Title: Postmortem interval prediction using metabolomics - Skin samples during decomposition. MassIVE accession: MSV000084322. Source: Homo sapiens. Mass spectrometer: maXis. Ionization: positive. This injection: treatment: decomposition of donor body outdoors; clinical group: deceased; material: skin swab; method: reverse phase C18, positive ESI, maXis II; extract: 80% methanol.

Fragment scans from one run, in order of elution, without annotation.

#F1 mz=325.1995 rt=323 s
Major [> 33 %]	95.084	105.038	307.237	307.264	309.243	325.195
Moderate [8–33 %]	107.088	139.063	147.129	149.047	163.150	187.092	189.079	192.179	260.172	265.222	266.247	291.163

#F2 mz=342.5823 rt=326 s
Major [> 33 %]	105.033	149.059	163.075	283.027
Moderate [8–33 %]	151.099	164.089	182.962	204.967	220.991	239.003	264.991	265.020	271.251	325.236
Minor [≤ 8 %]	168.981	267.011	283.996	285.027

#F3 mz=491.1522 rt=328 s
Major [> 33 %]	334.093
Moderate [8–33 %]	105.034	149.059	160.991	267.056	335.097	371.082	389.090	475.099
Minor [≤ 8 %]	150.061	197.014	268.060	285.065	345.065	371.027	390.095	476.104	489.285

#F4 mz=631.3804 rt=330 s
Major [> 33 %]	149.060	227.134	253.143	281.254	317.125	337.103
Moderate [8–33 %]	150.032	242.987	297.225	315.123	317.162	319.158	319.226	320.226	338.105	423.243	441.230	611.336

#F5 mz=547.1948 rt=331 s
Major [> 33 %]	337.103
Moderate [8–33 %]	233.079	338.104
Minor [≤ 8 %]	339.115

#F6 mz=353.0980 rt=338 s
Major [> 33 %]	233.081	261.223	351.224
Moderate [8–33 %]	93.074	133.106	163.080	179.152	222.038	239.128	243.093	243.230	254.175	262.230	331.120	331.184	337.250	351.137	351.254

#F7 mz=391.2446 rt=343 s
Major [> 33 %]	391.243
Moderate [8–33 %]	105.032	195.065	389.240
Minor [≤ 8 %]	127.103	167.033	194.133	207.100	233.064	233.084	238.220	317.150	327.145	349.177	372.343	373.258	374.156	375.282

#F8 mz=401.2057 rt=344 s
Major [> 33 %]	401.200
Moderate [8–33 %]	345.118	345.143
Minor [≤ 8 %]	105.034	106.032	115.080	164.040	172.978	175.085	205.081	241.152	247.165	249.159	263.169	285.077	289.071	399.248	399.299

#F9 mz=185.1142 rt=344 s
Major [> 33 %]	185.115
Moderate [8–33 %]	125.133	139.120	167.137	172.050

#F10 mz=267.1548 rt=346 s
Major [> 33 %]	267.157
Moderate [8–33 %]	151.072	155.044	203.135	251.201
Minor [≤ 8 %]	100.082	191.183	196.076	197.146	205.197	212.170	231.207	262.847	265.149	265.190

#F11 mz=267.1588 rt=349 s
Major [> 33 %]	267.161
Moderate [8–33 %]	98.985	116.991	125.094	137.000	165.112	211.068	211.103	215.021	249.146	249.223	256.115
Minor [≤ 8 %]	105.037	111.122	141.083	163.103	207.215	251.167

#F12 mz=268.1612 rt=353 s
Major [> 33 %]	156.988	231.202	268.160
Moderate [8–33 %]	95.086	97.108	105.032	119.089	125.130	181.161	205.193	207.094	209.116	249.151	249.211	250.127	251.203	252.222	262.979

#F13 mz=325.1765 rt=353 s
Major [> 33 %]	105.033	110.986	138.975	156.989	213.046	214.061	269.116	323.180	323.215
Moderate [8–33 %]	81.066	91.058	169.044	213.007	267.243	275.202	283.277	305.176	307.259

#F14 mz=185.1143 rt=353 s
Major [> 33 %]	185.116
Moderate [8–33 %]	87.083	128.956	149.135	163.955	166.090	167.099	169.063

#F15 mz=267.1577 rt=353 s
Major [> 33 %]	267.156
Moderate [8–33 %]	109.101	163.075	209.107	249.152	249.210
Minor [≤ 8 %]	95.047	111.101	137.100	143.110	149.134	151.110	153.132	159.015	204.065	213.020	213.076	223.158

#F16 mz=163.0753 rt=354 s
Major [> 33 %]	105.035
Moderate [8–33 %]	105.019	107.073

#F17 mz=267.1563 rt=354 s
Major [> 33 %]	267.156
Moderate [8–33 %]	93.070	99.043	110.108	135.121	163.080	164.146	233.179	235.069
Minor [≤ 8 %]	149.131	165.163	175.146	179.098	197.105	207.200	241.221	243.076	253.020

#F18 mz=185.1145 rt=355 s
Major [> 33 %]	185.115
Minor [≤ 8 %]	125.063

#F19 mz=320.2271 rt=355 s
Major [> 33 %]	149.064	301.219	320.226
Moderate [8–33 %]	105.029	108.072	144.961	165.020	177.141	256.038	257.224	261.123	263.199	275.209	279.122	299.140	303.164	303.219	318.217

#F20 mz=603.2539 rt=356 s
Major [> 33 %]	261.109	365.134
Moderate [8–33 %]	262.113	366.138
Minor [≤ 8 %]	259.092

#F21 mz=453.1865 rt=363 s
Major [> 33 %]	453.185
Moderate [8–33 %]	331.133
Minor [≤ 8 %]	97.099	105.038	137.102	177.089	217.206	245.219	258.039	277.212	279.236	323.199	330.211	332.139	355.124	388.074	435.305	451.292

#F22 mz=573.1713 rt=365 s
Major [> 33 %]	365.134	573.164
Moderate [8–33 %]	233.081	366.138
Minor [≤ 8 %]	89.061	105.040	127.091	134.105	137.041	169.130	224.024	229.151	245.137	263.092	335.206	365.219	457.088	495.312

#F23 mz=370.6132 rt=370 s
Major [> 33 %]	105.033	163.075
Moderate [8–33 %]	368.139
Minor [≤ 8 %]	99.087	103.876	106.038	109.085	125.054	164.055	167.108	171.102	253.022	278.233	293.050	299.221	313.017	333.171	354.315

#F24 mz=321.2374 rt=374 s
Major [> 33 %]	321.240
Moderate [8–33 %]	95.089	281.241	319.216
Minor [≤ 8 %]	96.862	99.120	111.084	111.113	161.133	169.125	181.172	203.026	211.770	222.101	240.191	263.223	301.135	303.217

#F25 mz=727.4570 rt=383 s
Major [> 33 %]	727.457
Minor [≤ 8 %]	133.087	227.132	243.121	245.068	246.087	271.146	287.140	297.234	319.215	375.203	413.214	433.257	463.252	641.352	711.445	725.318	725.420

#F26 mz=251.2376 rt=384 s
Major [> 33 %]	95.084	121.106	122.127	141.128	142.090	151.151	163.143	169.158	184.176	195.135
Moderate [8–33 %]	154.135	196.103	225.186	225.240
Minor [≤ 8 %]	153.127

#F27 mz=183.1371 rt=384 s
Major [> 33 %]	95.088	97.062	101.048	101.952	121.088

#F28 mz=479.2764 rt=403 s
Major [> 33 %]	219.004	349.142	479.277
Moderate [8–33 %]	136.999	191.009	220.013	237.013	275.065	293.076	405.207	423.212	465.379	477.314
Minor [≤ 8 %]	173.002	193.065	200.990	249.128	406.203

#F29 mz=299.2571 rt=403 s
Major [> 33 %]	89.028	110.103	111.119	123.119	155.143	167.147	245.211	263.240	281.239
Moderate [8–33 %]	96.089	139.101	149.124	169.118	183.161	185.141	206.163	225.184	281.161

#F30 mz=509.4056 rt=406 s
Major [> 33 %]	133.086	177.114	327.202	509.399
Moderate [8–33 %]	89.062	113.135	221.135	239.156	271.266	272.268	283.174	315.267	315.292	423.254	465.385	507.304
Minor [≤ 8 %]	127.143	385.126
